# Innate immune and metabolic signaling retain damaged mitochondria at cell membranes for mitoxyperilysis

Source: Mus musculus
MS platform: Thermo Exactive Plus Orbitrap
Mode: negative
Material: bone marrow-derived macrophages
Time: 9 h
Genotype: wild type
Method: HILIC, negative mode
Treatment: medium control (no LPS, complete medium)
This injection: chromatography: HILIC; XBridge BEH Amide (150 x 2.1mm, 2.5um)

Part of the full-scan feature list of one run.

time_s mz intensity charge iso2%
579 150.8867 3.0e5 - -
579 154.8808 1.1e5 - -
579 187.0612 5.8e4 - -
579 110.8991 5.3e4 - -
579 175.0976 5.1e4 - -
579 315.1812 3.5e4 - -
581 188.0929 6.4e5 - -
581 567.2476 4.0e5 1 20
581 349.1059 3.7e5 1 41
581 204.0665 2.1e5 1 -
581 398.1044 1.5e5 - -
581 268.8007 1.5e5 - -
581 529.2565 1.3e5 - -
581 281.2482 1.2e5 - -
581 270.7977 9.3e4 - -
581 164.8396 9.0e4 - -
581 208.0017 9.0e4 - -
581 300.0674 9.0e4 - -
581 453.1766 7.7e4 - -
581 293.0544 7.6e4 - -
581 430.1565 6.5e4 - -
581 171.8321 6.0e4 - -
581 152.9395 5.6e4 - -
581 208.9347 5.3e4 - -
581 305.0964 5.0e4 - -
581 274.1115 4.9e4 - -
581 216.0625 3.5e4 - -
581 459.1658 3.1e4 - -
581 302.0645 3.1e4 - -
583 507.2725 9.3e5 1 -
583 392.1827 7.8e5 1 -
583 181.0507 5.5e5 - -
583 360.1599 5.3e5 1 -
583 339.1149 5.2e5 - -
583 396.1365 4.1e5 - -
583 119.9470 3.2e5 - -
583 495.2724 2.8e5 - -
583 428.1594 1.9e5 - -
583 863.5705 1.5e5 1 -
583 398.1334 1.4e5 - -
